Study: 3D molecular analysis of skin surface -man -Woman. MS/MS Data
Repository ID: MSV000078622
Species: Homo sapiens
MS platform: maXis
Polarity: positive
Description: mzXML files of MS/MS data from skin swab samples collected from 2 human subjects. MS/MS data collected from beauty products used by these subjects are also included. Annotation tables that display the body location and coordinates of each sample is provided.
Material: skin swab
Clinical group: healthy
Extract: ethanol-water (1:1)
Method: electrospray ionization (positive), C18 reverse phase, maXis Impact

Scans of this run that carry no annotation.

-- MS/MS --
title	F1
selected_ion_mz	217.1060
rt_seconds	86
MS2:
    (107.0071,43)
    (114.9943,49)
    (125.0208,49)
    (156.1116,34)
    (171.1140,67)
    (177.0084,49)
    (198.1906,53)
    (199.1001,100)
    (199.1358,37)
    (217.1078,47)

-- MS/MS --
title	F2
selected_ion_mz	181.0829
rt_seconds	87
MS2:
    (97.9686,71)
    (107.0235,51)
    (118.9394,60)
    (123.0504,73)
    (133.1025,78)
    (141.9594,46)
    (143.9859,56)
    (165.0918,83)
    (181.0844,100)

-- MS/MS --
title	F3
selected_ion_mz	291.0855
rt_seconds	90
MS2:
    (112.1125,26)
    (123.0437,52)
    (139.0398,100)
    (160.1333,83)
    (169.0609,28)
    (197.1105,27)
    (229.0345,25)
    (244.2480,25)
    (289.2080,27)
    (291.0837,39)

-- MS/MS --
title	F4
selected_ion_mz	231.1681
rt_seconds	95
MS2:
    (116.0724,74)
    (128.9497,79)
    (144.9559,37)
    (161.9615,41)
    (171.1451,37)
    (186.9814,44)
    (190.9677,36)
    (228.8387,44)
    (229.1550,37)
    (231.1658,100)

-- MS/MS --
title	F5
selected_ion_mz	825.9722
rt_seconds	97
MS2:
    (221.0811,29)
    (359.0722,30)
    (462.0867,33)
    (555.1765,31)
    (693.4048,38)
    (693.9447,29)
    (736.0011,30)
    (755.3804,34)
    (762.9366,32)
    (825.9708,100)

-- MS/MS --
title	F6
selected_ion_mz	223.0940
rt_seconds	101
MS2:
    (141.9561,100)
    (148.1227,58)
    (161.1066,51)
    (174.9880,59)
    (177.9469,48)
    (193.0495,49)
    (195.1234,54)
    (203.0246,48)
    (207.1486,58)
    (221.0796,59)

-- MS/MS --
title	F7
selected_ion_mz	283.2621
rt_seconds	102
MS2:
    (121.1022,100)
    (177.0110,75)
    (223.0824,92)
    (224.9836,92)
    (225.1185,86)
    (243.2228,75)
    (245.1915,68)
    (263.1049,78)
    (266.2650,63)
    (281.1414,83)

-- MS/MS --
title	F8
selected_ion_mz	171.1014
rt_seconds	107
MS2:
    (96.9966,76)
    (117.0350,100)
    (123.0747,93)
    (130.0119,81)
    (130.9644,81)
    (139.0077,83)
    (139.9808,61)
    (141.0140,98)
    (155.0690,73)
    (169.0584,93)

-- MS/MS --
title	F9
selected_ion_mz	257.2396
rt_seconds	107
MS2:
    (111.0822,53)
    (145.1177,63)
    (147.8999,74)
    (168.9756,64)
    (181.0451,58)
    (184.9190,57)
    (237.0182,95)
    (239.1401,100)
    (255.1188,62)
    (255.1410,62)

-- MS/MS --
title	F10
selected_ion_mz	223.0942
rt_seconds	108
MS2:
    (137.0204,74)
    (137.0856,56)
    (150.9750,65)
    (169.9730,68)
    (177.0109,69)
    (182.9809,69)
    (195.0261,44)
    (221.0664,32)
    (223.0954,100)

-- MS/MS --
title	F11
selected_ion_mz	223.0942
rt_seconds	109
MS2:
    (80.8890,31)
    (135.0798,29)
    (176.9369,30)
    (188.0307,40)
    (200.9712,35)
    (203.0247,30)
    (205.0801,38)
    (220.1383,41)
    (221.0783,32)
    (223.0956,100)

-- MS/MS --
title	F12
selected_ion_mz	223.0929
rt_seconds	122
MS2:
    (104.0936,18)
    (159.9745,20)
    (166.0650,20)
    (182.9810,21)
    (186.0846,22)
    (197.1274,25)
    (200.0751,19)
    (203.0900,22)
    (203.8991,27)
    (223.0944,100)

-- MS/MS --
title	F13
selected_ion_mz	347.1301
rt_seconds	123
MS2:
    (134.9712,23)
    (147.0734,22)
    (153.0506,18)
    (154.0604,29)
    (184.8622,18)
    (185.0812,100)
    (186.0870,29)
    (193.0524,32)
    (268.0705,19)
    (340.0861,19)

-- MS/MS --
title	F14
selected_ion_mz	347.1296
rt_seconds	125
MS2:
    (124.8474,21)
    (125.0591,33)
    (153.0545,35)
    (154.0626,38)
    (172.1361,23)
    (185.0810,100)
    (186.0813,49)
    (272.1525,22)
    (333.8828,24)
    (345.1956,21)

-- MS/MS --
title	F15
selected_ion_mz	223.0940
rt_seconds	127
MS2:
    (139.0382,17)
    (141.9599,16)
    (159.0269,13)
    (178.0428,14)
    (182.9460,14)
    (202.0419,14)
    (207.0946,13)
    (221.0813,15)
    (221.1489,14)
    (223.0944,100)

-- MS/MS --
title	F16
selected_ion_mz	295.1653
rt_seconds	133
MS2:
    (114.1295,43)
    (136.0750,100)
    (160.1385,83)
    (167.1103,48)
    (203.0161,51)
    (257.2457,54)
    (258.1539,50)
    (293.0895,75)
    (293.2395,97)
    (293.2633,52)

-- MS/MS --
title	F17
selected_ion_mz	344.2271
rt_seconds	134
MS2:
    (135.1678,14)
    (154.0126,14)
    (154.0595,24)
    (165.0535,15)
    (185.0824,100)
    (327.2013,31)
    (328.2030,19)
    (328.2091,22)
    (342.6747,17)
    (344.2263,18)

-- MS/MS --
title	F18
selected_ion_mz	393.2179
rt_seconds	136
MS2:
    (115.0841,54)
    (136.0786,52)
    (149.0300,100)
    (177.1064,56)
    (179.0691,45)
    (195.0846,46)
    (199.1107,47)
    (214.1210,49)
    (285.1142,46)
    (301.1166,46)

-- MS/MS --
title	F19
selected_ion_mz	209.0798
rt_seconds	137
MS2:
    (121.0651,45)
    (153.0706,30)
    (163.0729,25)
    (165.7959,33)
    (175.1020,43)
    (182.8842,28)
    (194.0603,44)
    (202.0477,51)
    (207.0572,34)
    (209.0762,100)

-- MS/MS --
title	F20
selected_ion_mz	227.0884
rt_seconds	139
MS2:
    (99.0457,100)
    (129.0787,71)
    (161.0007,58)
    (167.0693,58)
    (169.1180,54)
    (181.0827,67)
    (185.9679,62)
    (193.1166,57)
    (196.0671,63)
    (216.0649,63)

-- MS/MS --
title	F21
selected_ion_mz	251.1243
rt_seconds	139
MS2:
    (129.9915,8)
    (132.1446,10)
    (143.1300,10)
    (145.0938,8)
    (177.0614,10)
    (216.1467,9)
    (217.1054,9)
    (232.0818,10)
    (234.1621,11)
    (251.1260,100)

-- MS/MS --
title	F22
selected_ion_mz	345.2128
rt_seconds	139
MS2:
    (139.0370,18)
    (153.0553,34)
    (154.0604,21)
    (185.0818,100)
    (211.0685,15)
    (214.1170,49)
    (215.1185,17)
    (246.1426,22)
    (246.1471,20)
    (300.1986,19)

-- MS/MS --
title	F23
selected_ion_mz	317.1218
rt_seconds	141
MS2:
    (152.0469,30)
    (179.0349,59)
    (194.0584,36)
    (195.0630,30)
    (197.0826,50)
    (209.0826,79)
    (227.0914,100)
    (251.0913,53)
    (264.0886,38)
    (281.0980,61)

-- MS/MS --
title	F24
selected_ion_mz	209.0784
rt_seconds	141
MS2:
    (105.0338,36)
    (129.1013,30)
    (145.0266,26)
    (151.1120,35)
    (169.8070,37)
    (178.0266,34)
    (178.0637,44)
    (189.0199,33)
    (195.1234,27)
    (209.0810,100)

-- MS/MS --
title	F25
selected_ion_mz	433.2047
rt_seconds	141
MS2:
    (235.1040,36)
    (250.1872,35)
    (257.1413,61)
    (259.0628,33)
    (303.0916,30)
    (366.2239,32)
    (373.1368,33)
    (388.1368,33)
    (397.1635,36)
    (433.2059,100)

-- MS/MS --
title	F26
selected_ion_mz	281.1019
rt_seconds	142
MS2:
    (153.0779,61)
    (174.0316,55)
    (185.0922,55)
    (193.0412,58)
    (221.0812,87)
    (226.9371,60)
    (232.0749,67)
    (247.2431,100)
    (263.0759,60)
    (263.0979,59)

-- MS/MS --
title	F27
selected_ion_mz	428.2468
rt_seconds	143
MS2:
    (141.0920,35)
    (189.9952,41)
    (219.1414,44)
    (225.1120,46)
    (380.1329,40)
    (389.0587,50)
    (411.2185,100)
    (412.2493,40)
    (420.1862,57)
    (426.1367,39)

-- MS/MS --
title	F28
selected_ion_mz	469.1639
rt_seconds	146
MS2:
    (181.0532,54)
    (226.1134,58)
    (240.1074,49)
    (251.1293,100)
    (253.0691,52)
    (426.1100,65)
    (437.2326,51)
    (463.2342,76)
    (467.2486,56)
    (469.1638,97)

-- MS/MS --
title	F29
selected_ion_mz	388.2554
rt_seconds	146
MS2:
    (183.1021,14)
    (201.0925,15)
    (241.0859,14)
    (254.1434,21)
    (290.1532,14)
    (337.0429,14)
    (371.2266,100)
    (372.2254,16)
    (381.7099,14)
    (388.2558,32)

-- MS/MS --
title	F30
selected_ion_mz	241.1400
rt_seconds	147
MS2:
    (101.0602,23)
    (120.0838,24)
    (130.0868,23)
    (137.0647,40)
    (177.0984,24)
    (221.1197,26)
    (224.1486,28)
    (239.0909,24)
    (239.1290,24)
    (241.1414,100)

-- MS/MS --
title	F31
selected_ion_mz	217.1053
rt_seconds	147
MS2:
    (95.0503,19)
    (155.0020,13)
    (171.0775,25)
    (172.1412,24)
    (177.0030,22)
    (181.0478,23)
    (192.0112,28)
    (196.9848,27)
    (215.1180,27)
    (217.1042,100)

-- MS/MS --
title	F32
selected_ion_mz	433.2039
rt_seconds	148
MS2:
    (111.0926,11)
    (116.0767,10)
    (223.0563,11)
    (231.0659,10)
    (238.9307,9)
    (268.0995,10)
    (303.0869,21)
    (303.8055,9)
    (373.2212,10)
    (433.1994,100)

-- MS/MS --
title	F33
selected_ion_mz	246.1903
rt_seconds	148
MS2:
    (139.0358,39)
    (153.0870,100)
    (154.0989,47)
    (191.1049,43)
    (192.1490,46)
    (209.1463,37)
    (212.1392,37)
    (213.1346,57)
    (226.1791,37)
    (244.1436,40)

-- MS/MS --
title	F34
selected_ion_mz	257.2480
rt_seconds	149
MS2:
    (100.9641,44)
    (113.1451,45)
    (120.0828,76)
    (179.0262,43)
    (199.0038,75)
    (213.0815,44)
    (222.0824,49)
    (239.1505,47)
    (246.1552,52)
    (257.2462,100)

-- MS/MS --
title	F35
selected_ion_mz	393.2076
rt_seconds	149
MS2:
    (167.0382,14)
    (258.1538,14)
    (273.1940,14)
    (277.0661,14)
    (296.0576,15)
    (296.1296,14)
    (337.1633,17)
    (350.1082,17)
    (352.1892,13)
    (393.2088,100)

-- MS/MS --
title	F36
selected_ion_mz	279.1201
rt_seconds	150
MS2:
    (110.0714,68)
    (120.0815,86)
    (133.0198,58)
    (141.0919,59)
    (207.0340,66)
    (207.1428,59)
    (207.7648,66)
    (222.0913,65)
    (277.1125,61)
    (279.1211,100)

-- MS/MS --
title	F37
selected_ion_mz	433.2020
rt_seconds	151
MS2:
    (162.0681,12)
    (232.1006,12)
    (246.0650,11)
    (260.1758,10)
    (291.0016,11)
    (309.6651,11)
    (310.0995,11)
    (371.2271,11)
    (398.7081,12)
    (433.2032,100)

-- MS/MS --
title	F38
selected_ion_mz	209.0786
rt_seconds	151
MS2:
    (101.0323,29)
    (109.1048,32)
    (120.0817,33)
    (127.0788,30)
    (147.0421,42)
    (173.0958,40)
    (189.1267,33)
    (191.0832,29)
    (207.1459,43)
    (209.0805,100)

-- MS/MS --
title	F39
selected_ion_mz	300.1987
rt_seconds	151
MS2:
    (125.0810,48)
    (145.0435,50)
    (171.1167,48)
    (193.1354,57)
    (246.1587,50)
    (247.1327,57)
    (250.1604,55)
    (253.0475,53)
    (278.1773,49)
    (300.1988,100)

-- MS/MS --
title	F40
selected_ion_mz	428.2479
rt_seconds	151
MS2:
    (151.0999,30)
    (166.0856,27)
    (262.1441,27)
    (266.9997,37)
    (358.0477,27)
    (404.1029,28)
    (411.2185,100)
    (412.2267,49)
    (425.7407,36)
    (426.1367,27)

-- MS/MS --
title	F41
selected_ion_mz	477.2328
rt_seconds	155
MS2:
    (107.0523,5)
    (129.1034,4)
    (159.0920,5)
    (233.0820,4)
    (240.1658,5)
    (297.1201,5)
    (315.1626,5)
    (330.1075,5)
    (409.2072,5)
    (477.2303,100)

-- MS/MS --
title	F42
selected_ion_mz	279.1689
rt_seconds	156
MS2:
    (120.0816,57)
    (128.9859,60)
    (153.0212,63)
    (166.0844,67)
    (179.1781,58)
    (219.0794,63)
    (251.0881,58)
    (255.2966,69)
    (277.1007,100)
    (277.1356,70)

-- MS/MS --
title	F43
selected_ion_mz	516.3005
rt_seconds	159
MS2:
    (173.0851,12)
    (297.1134,8)
    (305.1523,19)
    (349.1959,8)
    (455.2557,9)
    (499.2733,100)
    (500.2797,37)
    (501.2838,12)
    (511.2750,10)
    (516.2994,14)

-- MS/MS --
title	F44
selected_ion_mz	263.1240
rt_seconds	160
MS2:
    (121.1022,51)
    (145.0027,42)
    (155.0590,50)
    (166.9792,40)
    (167.1104,38)
    (203.0681,86)
    (209.0463,41)
    (222.0588,44)
    (223.0267,39)
    (261.1307,100)

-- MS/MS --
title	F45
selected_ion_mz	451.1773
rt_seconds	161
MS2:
    (159.0746,37)
    (194.0852,38)
    (197.1302,100)
    (279.1007,37)
    (320.9624,37)
    (331.1102,46)
    (339.1728,38)
    (340.1044,46)
    (353.1052,40)
    (402.1687,44)

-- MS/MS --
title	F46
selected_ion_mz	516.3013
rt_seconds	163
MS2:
    (99.0456,9)
    (155.0682,5)
    (287.1466,5)
    (305.1640,9)
    (329.1609,4)
    (411.2231,5)
    (499.2718,100)
    (500.2752,14)
    (502.2753,6)
    (516.2998,21)

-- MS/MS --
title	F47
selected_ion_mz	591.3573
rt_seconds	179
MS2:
    (77.8801,31)
    (133.0871,84)
    (177.1118,81)
    (221.1374,39)
    (265.1609,46)
    (307.1519,37)
    (397.2463,40)
    (415.2564,41)
    (547.3423,54)
    (591.3597,100)

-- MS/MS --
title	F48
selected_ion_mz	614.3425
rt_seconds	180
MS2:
    (241.1261,7)
    (279.1273,7)
    (280.0823,8)
    (352.1895,7)
    (415.0901,7)
    (438.4819,7)
    (611.3754,15)
    (611.5491,8)
    (612.3318,8)
    (614.3453,100)

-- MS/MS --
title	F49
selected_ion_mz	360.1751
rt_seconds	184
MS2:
    (137.0605,15)
    (295.1284,20)
    (327.1598,13)
    (349.1812,52)
    (357.2158,14)
    (357.6631,18)
    (357.7119,30)
    (358.2166,15)
    (358.2719,13)
    (360.1742,100)

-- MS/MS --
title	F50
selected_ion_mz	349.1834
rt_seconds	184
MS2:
    (134.0800,32)
    (208.1022,67)
    (222.0705,35)
    (231.1173,33)
    (261.1393,32)
    (274.1487,44)
    (329.2042,33)
    (335.1392,36)
    (338.1942,57)
    (349.1799,100)

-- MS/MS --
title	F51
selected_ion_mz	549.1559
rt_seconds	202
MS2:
    (219.0795,9)
    (243.1266,8)
    (472.5498,8)
    (506.6774,8)
    (517.9749,8)
    (521.1658,8)
    (521.6866,8)
    (545.2662,9)
    (546.2891,7)
    (549.1567,100)

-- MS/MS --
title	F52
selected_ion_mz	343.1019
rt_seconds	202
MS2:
    (110.0380,95)
    (137.0608,56)
    (177.0746,61)
    (181.0459,74)
    (182.0595,58)
    (217.1250,61)
    (277.1888,57)
    (289.0796,62)
    (314.0897,59)
    (325.0987,100)

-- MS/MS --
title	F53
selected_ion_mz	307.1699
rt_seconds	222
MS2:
    (107.0475,89)
    (131.0532,100)
    (157.0030,65)
    (171.0879,66)
    (207.1571,69)
    (216.1261,59)
    (227.1469,70)
    (245.0885,66)
    (249.9101,58)
    (265.1392,61)

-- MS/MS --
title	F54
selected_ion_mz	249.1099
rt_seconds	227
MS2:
    (107.0476,10)
    (129.0719,7)
    (143.1252,9)
    (161.1016,8)
    (189.0527,7)
    (193.1215,8)
    (209.0981,12)
    (227.0811,10)
    (247.2370,10)
    (249.1103,100)

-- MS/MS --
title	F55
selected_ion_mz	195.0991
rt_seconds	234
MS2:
    (95.0872,27)
    (124.9763,30)
    (161.0561,34)
    (163.0346,29)
    (165.0074,20)
    (174.0841,33)
    (188.0961,37)
    (193.0854,17)
    (195.0978,100)

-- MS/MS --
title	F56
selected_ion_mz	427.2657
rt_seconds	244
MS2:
    (111.0445,10)
    (139.0898,11)
    (146.0975,12)
    (147.1096,12)
    (253.1645,11)
    (347.1951,10)
    (383.8281,12)
    (393.2191,11)
    (406.1496,11)
    (427.2656,100)

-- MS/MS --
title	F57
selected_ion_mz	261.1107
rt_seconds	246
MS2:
    (121.1022,74)
    (127.0091,45)
    (131.0532,57)
    (151.1122,58)
    (184.9893,42)
    (189.1649,67)
    (201.0501,43)
    (217.1279,42)
    (259.1301,57)
    (261.1135,100)

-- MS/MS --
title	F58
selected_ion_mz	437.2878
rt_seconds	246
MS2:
    (133.0864,45)
    (166.0880,29)
    (167.1850,29)
    (238.1286,27)
    (238.9277,32)
    (354.1005,30)
    (400.1118,30)
    (435.2319,56)
    (435.2692,72)
    (437.2860,100)

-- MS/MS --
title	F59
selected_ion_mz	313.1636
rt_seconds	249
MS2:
    (113.9447,77)
    (125.0587,86)
    (147.0831,100)
    (154.0719,82)
    (156.9707,96)
    (175.0651,79)
    (212.2067,82)
    (225.2555,98)
    (269.1437,93)
    (277.1195,91)

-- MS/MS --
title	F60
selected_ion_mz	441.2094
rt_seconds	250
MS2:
    (119.0844,10)
    (163.0804,11)
    (180.0824,9)
    (244.9952,10)
    (266.2293,11)
    (285.1308,10)
    (325.1977,12)
    (418.1366,10)
    (439.2323,16)
    (441.2063,100)

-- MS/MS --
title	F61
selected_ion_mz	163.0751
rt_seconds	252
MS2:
    (105.0329,83)
    (120.1144,52)
    (121.9711,38)
    (146.0783,37)
    (161.1066,52)
    (163.0731,100)

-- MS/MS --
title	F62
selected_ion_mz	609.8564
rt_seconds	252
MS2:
    (177.1129,100)
    (221.1343,68)
    (243.1546,77)
    (309.1891,71)
    (336.8676,56)
    (355.1124,70)
    (455.1952,53)
    (592.3602,53)
    (608.2903,54)
    (609.8495,76)

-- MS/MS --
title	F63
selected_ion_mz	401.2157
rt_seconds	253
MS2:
    (151.1488,26)
    (155.0790,23)
    (227.1299,44)
    (228.0900,22)
    (236.0777,32)
    (372.1054,22)
    (383.2009,27)
    (385.1435,21)
    (387.2445,21)
    (401.2204,100)

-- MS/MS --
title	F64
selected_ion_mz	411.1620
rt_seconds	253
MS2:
    (123.0439,10)
    (137.0625,9)
    (162.0630,11)
    (185.1167,9)
    (197.1526,9)
    (329.0386,9)
    (335.2225,10)
    (349.2119,9)
    (377.2248,13)
    (411.1602,100)

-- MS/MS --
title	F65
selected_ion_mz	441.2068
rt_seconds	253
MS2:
    (179.0676,9)
    (188.1117,10)
    (195.0458,9)
    (228.0840,9)
    (237.1452,10)
    (264.1651,9)
    (289.7197,9)
    (393.2233,9)
    (415.1107,10)
    (441.2086,100)

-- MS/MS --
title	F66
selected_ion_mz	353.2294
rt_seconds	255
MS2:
    (87.8951,8)
    (149.1078,8)
    (181.0854,9)
    (215.1093,8)
    (219.0796,8)
    (243.1081,10)
    (271.2537,8)
    (337.1162,8)
    (351.2170,14)
    (353.2292,100)

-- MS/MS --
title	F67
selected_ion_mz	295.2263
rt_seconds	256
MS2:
    (95.0892,38)
    (160.1320,100)
    (167.1516,25)
    (221.0340,27)
    (241.1912,27)
    (261.1814,23)
    (277.1857,27)
    (277.2234,23)
    (293.2467,61)
    (295.2244,26)

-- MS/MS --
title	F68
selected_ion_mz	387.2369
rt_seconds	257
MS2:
    (116.0638,24)
    (122.0392,23)
    (167.0383,27)
    (275.1977,25)
    (277.0927,24)
    (278.0742,26)
    (309.2144,29)
    (325.1151,26)
    (385.2534,35)
    (387.2358,100)

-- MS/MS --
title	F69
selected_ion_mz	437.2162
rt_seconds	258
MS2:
    (209.0433,19)
    (209.0865,17)
    (255.0996,18)
    (283.0108,18)
    (333.1229,19)
    (345.2064,18)
    (347.2060,19)
    (429.1717,19)
    (435.2669,100)
    (437.2137,44)

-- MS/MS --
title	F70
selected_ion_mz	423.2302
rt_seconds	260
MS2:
    (122.0722,35)
    (145.0626,36)
    (233.1765,31)
    (273.1153,35)
    (311.0533,31)
    (365.1394,32)
    (421.2250,35)
    (421.2478,50)
    (421.2984,100)
    (423.2261,58)

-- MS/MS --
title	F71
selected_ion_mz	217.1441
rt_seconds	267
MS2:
    (98.9843,23)
    (147.0179,27)
    (149.0105,23)
    (155.1086,23)
    (170.0769,26)
    (177.0909,51)
    (188.0826,35)
    (199.1330,100)
    (201.1490,28)
    (206.8509,27)

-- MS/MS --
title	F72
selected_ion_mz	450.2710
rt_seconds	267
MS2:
    (125.1010,71)
    (162.0756,40)
    (188.1044,40)
    (228.1292,100)
    (235.0919,73)
    (245.1384,50)
    (397.2250,81)
    (415.2298,100)
    (417.2582,39)
    (448.2296,47)

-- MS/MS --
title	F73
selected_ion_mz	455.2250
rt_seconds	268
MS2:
    (107.0544,7)
    (212.0061,6)
    (219.0589,6)
    (227.1321,6)
    (239.0816,6)
    (245.0731,8)
    (247.1180,7)
    (253.1296,6)
    (453.2806,13)
    (455.2228,100)

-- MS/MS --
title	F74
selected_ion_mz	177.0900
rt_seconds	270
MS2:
    (114.9943,51)
    (140.1032,35)
    (156.9656,36)
    (158.1126,23)
    (159.9795,29)
    (170.0691,41)
    (175.0702,34)
    (175.1255,41)
    (177.0904,100)

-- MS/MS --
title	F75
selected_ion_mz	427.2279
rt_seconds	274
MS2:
    (137.0599,16)
    (147.0443,18)
    (151.1168,15)
    (181.0504,18)
    (204.0524,15)
    (276.1165,16)
    (326.1673,15)
    (425.2185,25)
    (425.2820,29)
    (427.2314,100)

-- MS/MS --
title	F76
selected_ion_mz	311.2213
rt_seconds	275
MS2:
    (139.1179,54)
    (204.8406,42)
    (248.2329,45)
    (249.1367,41)
    (250.1556,42)
    (259.2037,38)
    (278.2503,69)
    (291.1955,100)
    (293.2121,38)
    (311.2231,38)

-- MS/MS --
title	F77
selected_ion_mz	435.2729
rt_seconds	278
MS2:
    (249.1492,29)
    (295.1508,14)
    (331.1062,16)
    (416.3273,18)
    (417.2103,14)
    (417.2618,18)
    (432.2403,13)
    (433.2116,15)
    (433.2519,57)
    (435.2684,100)

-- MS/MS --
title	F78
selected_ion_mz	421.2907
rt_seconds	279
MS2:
    (111.0821,19)
    (209.0806,16)
    (319.0716,17)
    (341.1949,17)
    (369.1544,16)
    (373.1379,17)
    (403.2661,33)
    (419.2342,59)
    (419.2747,27)
    (421.2884,100)

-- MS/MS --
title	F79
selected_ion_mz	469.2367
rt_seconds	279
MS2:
    (111.0779,86)
    (148.0499,91)
    (274.1223,90)
    (335.9766,90)
    (349.2484,98)
    (358.2166,100)
    (415.2965,91)
    (423.1363,91)
    (424.9928,98)
    (467.3506,91)

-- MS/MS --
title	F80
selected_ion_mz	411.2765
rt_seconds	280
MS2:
    (167.1051,39)
    (173.0850,38)
    (199.0936,37)
    (223.0919,37)
    (254.1310,39)
    (260.0309,46)
    (299.1819,37)
    (327.0988,37)
    (346.0981,37)
    (409.2131,100)

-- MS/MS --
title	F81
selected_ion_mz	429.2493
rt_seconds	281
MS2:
    (134.0663,27)
    (185.1165,34)
    (269.1565,31)
    (271.1453,27)
    (288.9746,28)
    (295.1578,31)
    (370.1801,30)
    (427.1643,32)
    (427.2488,54)
    (429.2468,100)

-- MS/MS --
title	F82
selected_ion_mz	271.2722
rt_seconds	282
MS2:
    (113.1028,49)
    (125.1009,52)
    (225.0970,50)
    (227.0780,52)
    (241.2311,100)
    (243.1079,50)
    (251.2017,94)
    (252.1236,48)
    (269.2153,54)
    (271.2750,60)

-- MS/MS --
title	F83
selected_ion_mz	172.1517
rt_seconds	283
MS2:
    (113.0710,19)
    (114.0168,18)
    (114.0907,22)
    (123.0658,22)
    (128.1059,20)
    (129.0989,24)
    (130.9666,16)
    (136.0459,21)
    (142.1260,41)
    (172.1534,100)

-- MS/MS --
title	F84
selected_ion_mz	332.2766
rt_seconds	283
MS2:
    (168.9780,73)
    (173.1321,94)
    (249.1398,65)
    (267.1553,73)
    (285.1507,81)
    (290.9603,73)
    (295.2260,79)
    (313.0569,84)
    (330.1953,100)
    (330.2485,89)

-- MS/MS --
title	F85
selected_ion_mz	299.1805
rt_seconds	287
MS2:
    (128.0676,27)
    (133.9994,22)
    (145.0649,23)
    (198.1765,21)
    (233.0760,21)
    (240.2279,93)
    (255.1091,21)
    (266.2506,22)
    (290.1565,24)
    (299.1835,100)

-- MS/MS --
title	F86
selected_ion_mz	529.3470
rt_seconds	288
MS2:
    (100.1339,18)
    (227.0688,35)
    (235.0610,19)
    (241.1054,19)
    (295.0858,21)
    (301.1092,20)
    (433.2504,24)
    (526.2996,20)
    (527.2442,22)
    (529.3490,100)

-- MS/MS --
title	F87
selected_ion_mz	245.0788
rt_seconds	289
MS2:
    (95.0289,13)
    (153.0655,7)
    (171.0514,9)
    (199.0655,7)
    (204.0893,12)
    (212.0001,10)
    (215.1324,12)
    (236.1180,14)
    (245.0773,100)

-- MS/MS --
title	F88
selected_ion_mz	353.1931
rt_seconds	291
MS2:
    (161.1041,15)
    (171.1166,15)
    (193.1048,15)
    (205.0458,16)
    (248.1170,15)
    (251.0882,17)
    (251.1261,16)
    (297.3604,15)
    (351.2050,26)
    (353.1919,100)

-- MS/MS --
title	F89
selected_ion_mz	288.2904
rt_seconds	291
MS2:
    (147.1168,15)
    (153.0754,16)
    (157.1077,18)
    (170.0690,18)
    (192.0719,16)
    (227.0061,16)
    (241.8776,18)
    (245.0793,17)
    (254.2358,17)
    (288.2913,100)

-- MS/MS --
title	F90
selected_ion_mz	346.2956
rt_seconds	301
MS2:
    (95.0522,41)
    (192.0359,66)
    (199.0796,46)
    (206.0643,40)
    (227.2012,53)
    (285.1105,45)
    (303.1503,44)
    (306.2456,40)
    (337.1743,40)
    (346.2939,100)

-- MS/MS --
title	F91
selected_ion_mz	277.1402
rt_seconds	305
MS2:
    (109.1006,10)
    (131.9501,11)
    (179.1116,13)
    (191.1490,14)
    (211.2070,11)
    (218.1496,10)
    (224.1100,16)
    (243.1359,11)
    (275.1653,10)
    (277.1391,100)

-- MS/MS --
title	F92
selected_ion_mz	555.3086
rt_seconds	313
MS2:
    (135.0036,30)
    (265.1978,33)
    (293.2104,30)
    (362.1603,32)
    (480.2168,31)
    (522.8076,32)
    (539.3158,30)
    (539.4021,30)
    (553.3270,100)
    (555.3063,72)

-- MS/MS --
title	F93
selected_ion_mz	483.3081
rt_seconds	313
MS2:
    (167.7955,33)
    (225.1151,39)
    (231.9322,31)
    (296.2258,37)
    (372.2280,40)
    (403.2511,41)
    (433.2677,38)
    (463.3202,35)
    (481.2806,100)
    (483.3075,62)

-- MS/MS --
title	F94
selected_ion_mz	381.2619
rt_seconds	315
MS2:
    (110.0756,50)
    (112.9886,46)
    (145.0171,40)
    (153.0189,34)
    (305.1706,46)
    (337.6608,34)
    (358.6917,46)
    (361.2601,35)
    (379.1907,34)
    (381.2614,100)

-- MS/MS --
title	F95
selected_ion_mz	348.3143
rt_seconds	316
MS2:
    (175.1572,63)
    (191.9203,67)
    (227.0571,51)
    (268.1584,49)
    (307.1869,63)
    (310.1940,60)
    (322.0794,61)
    (330.3001,51)
    (331.1887,51)
    (348.3118,100)

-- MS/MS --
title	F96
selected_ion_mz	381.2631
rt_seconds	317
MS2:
    (84.9663,81)
    (153.0262,88)
    (217.0634,89)
    (227.0721,80)
    (273.1579,84)
    (299.1994,80)
    (315.1028,94)
    (320.6558,86)
    (330.6974,100)
    (379.2254,94)

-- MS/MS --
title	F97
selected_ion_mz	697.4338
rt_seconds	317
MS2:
    (199.1724,51)
    (211.1000,51)
    (265.1134,50)
    (357.2683,50)
    (373.2460,48)
    (444.2140,48)
    (509.3160,100)
    (510.3293,83)
    (685.7698,49)
    (695.3626,59)

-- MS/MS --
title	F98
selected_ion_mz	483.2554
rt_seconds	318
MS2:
    (157.0653,14)
    (195.1456,14)
    (208.0489,14)
    (323.2277,17)
    (395.2737,14)
    (399.0335,13)
    (399.1489,13)
    (403.1948,16)
    (481.2727,14)
    (483.2566,100)

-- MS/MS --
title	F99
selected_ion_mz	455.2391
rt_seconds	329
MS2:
    (193.0522,10)
    (193.1573,11)
    (201.9597,10)
    (313.1344,10)
    (315.1803,10)
    (346.2054,11)
    (384.1046,10)
    (435.0295,11)
    (440.2837,10)
    (455.2409,100)

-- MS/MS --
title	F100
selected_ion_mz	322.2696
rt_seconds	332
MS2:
    (131.0875,31)
    (135.0013,27)
    (147.0638,23)
    (165.0817,28)
    (191.0997,23)
    (193.9993,24)
    (211.1292,29)
    (228.1412,23)
    (290.2077,23)
    (322.2652,100)

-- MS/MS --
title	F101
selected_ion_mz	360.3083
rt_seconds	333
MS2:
    (127.1147,39)
    (132.0984,46)
    (201.1481,42)
    (204.1038,37)
    (209.1242,36)
    (217.1516,37)
    (271.1161,38)
    (332.1905,50)
    (343.2503,81)
    (360.3078,100)

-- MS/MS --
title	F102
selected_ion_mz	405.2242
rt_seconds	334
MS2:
    (123.0792,43)
    (150.0692,37)
    (171.1414,37)
    (248.1297,51)
    (265.0876,35)
    (310.1270,44)
    (336.2909,35)
    (337.1041,59)
    (403.2751,51)
    (405.2271,100)

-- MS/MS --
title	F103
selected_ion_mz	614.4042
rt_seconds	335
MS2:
    (95.0892,20)
    (199.1669,17)
    (282.2769,67)
    (283.2738,30)
    (300.2889,100)
    (300.3435,19)
    (301.2922,37)
    (366.6623,19)
    (470.2384,17)
    (585.0547,21)

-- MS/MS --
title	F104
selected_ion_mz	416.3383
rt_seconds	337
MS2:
    (119.0874,76)
    (135.0706,47)
    (212.1365,49)
    (247.0962,50)
    (267.0320,52)
    (313.2192,51)
    (377.2439,50)
    (383.2123,44)
    (414.2918,57)
    (416.3334,100)

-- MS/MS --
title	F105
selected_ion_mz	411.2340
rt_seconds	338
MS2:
    (123.8754,43)
    (139.1205,41)
    (323.1878,42)
    (373.2451,46)
    (379.2956,48)
    (389.2122,47)
    (392.7223,42)
    (395.1421,45)
    (409.1942,100)
    (411.2331,99)

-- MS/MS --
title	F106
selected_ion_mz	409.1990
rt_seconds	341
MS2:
    (109.0632,46)
    (242.9530,59)
    (274.2578,45)
    (311.2535,61)
    (319.0898,51)
    (321.1800,44)
    (355.2250,62)
    (388.1095,52)
    (407.2384,48)
    (409.1957,100)

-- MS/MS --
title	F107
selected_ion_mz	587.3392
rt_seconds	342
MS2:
    (188.1016,15)
    (199.1077,18)
    (227.1310,26)
    (399.2446,22)
    (459.0800,18)
    (547.9460,15)
    (569.3286,26)
    (584.6642,19)
    (585.2756,15)
    (587.3384,100)

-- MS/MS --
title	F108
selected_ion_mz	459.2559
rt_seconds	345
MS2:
    (109.0652,16)
    (199.1720,21)
    (293.2190,15)
    (411.6951,20)
    (420.2269,15)
    (423.6814,16)
    (448.7711,29)
    (456.7756,15)
    (457.2741,24)
    (459.2564,100)

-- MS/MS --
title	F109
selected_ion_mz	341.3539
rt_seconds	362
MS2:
    (100.1100,15)
    (135.0057,16)
    (135.1167,13)
    (143.9548,16)
    (279.1990,14)
    (296.2888,21)
    (297.6726,15)
    (339.1194,19)
    (339.2463,21)
    (341.3527,100)

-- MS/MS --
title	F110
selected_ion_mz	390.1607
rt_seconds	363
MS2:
    (155.0986,41)
    (207.0282,44)
    (225.1175,38)
    (241.1504,40)
    (342.1661,50)
    (349.1292,100)
    (350.1714,40)
    (367.1433,39)
    (386.1433,45)
    (388.2401,39)

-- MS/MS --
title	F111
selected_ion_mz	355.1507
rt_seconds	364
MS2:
    (127.0540,5)
    (142.9396,6)
    (178.1169,5)
    (210.0258,5)
    (229.2034,5)
    (232.0868,6)
    (338.3423,11)
    (353.2374,5)
    (353.3595,8)
    (355.1514,100)

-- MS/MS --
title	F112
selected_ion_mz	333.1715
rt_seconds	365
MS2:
    (93.0682,32)
    (243.1962,39)
    (253.2128,100)
    (254.2176,25)
    (257.1892,34)
    (277.1558,31)
    (313.1735,55)
    (315.1913,46)
    (331.1501,39)
    (331.1935,32)

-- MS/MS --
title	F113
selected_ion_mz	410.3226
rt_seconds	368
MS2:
    (109.1005,50)
    (133.1002,48)
    (168.0375,46)
    (235.0982,41)
    (237.0518,46)
    (257.0423,43)
    (305.1217,50)
    (317.2047,50)
    (408.1814,42)
    (410.3216,100)

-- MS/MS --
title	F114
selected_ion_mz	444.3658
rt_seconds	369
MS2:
    (183.0832,9)
    (300.1571,9)
    (351.1515,11)
    (360.0536,10)
    (366.2429,10)
    (375.8650,9)
    (379.0355,11)
    (439.3199,10)
    (441.9141,9)
    (444.3667,100)

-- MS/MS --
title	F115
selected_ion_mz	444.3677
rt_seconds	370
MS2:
    (133.0934,11)
    (145.0219,11)
    (187.0060,11)
    (289.1236,13)
    (329.1756,12)
    (358.1605,20)
    (385.1913,11)
    (407.0766,11)
    (442.2448,11)
    (444.3670,100)

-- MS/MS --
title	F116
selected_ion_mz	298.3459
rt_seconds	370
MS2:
    (128.0744,10)
    (135.1215,8)
    (165.1276,9)
    (171.1036,8)
    (190.1159,9)
    (239.2232,8)
    (253.0758,9)
    (257.2466,10)
    (281.2526,8)
    (298.3473,100)

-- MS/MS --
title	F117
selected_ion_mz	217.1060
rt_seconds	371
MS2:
    (107.0894,5)
    (141.9965,12)
    (150.0086,9)
    (154.9897,10)
    (161.0965,11)
    (199.0994,12)
    (204.0695,20)
    (215.0976,9)
    (215.1268,14)
    (217.1050,100)

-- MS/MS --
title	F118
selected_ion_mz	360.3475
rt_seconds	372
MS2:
    (179.0850,29)
    (181.1389,39)
    (205.1200,31)
    (244.0741,27)
    (295.2058,36)
    (296.3319,31)
    (324.7744,31)
    (342.3369,32)
    (358.3300,35)
    (360.3429,100)
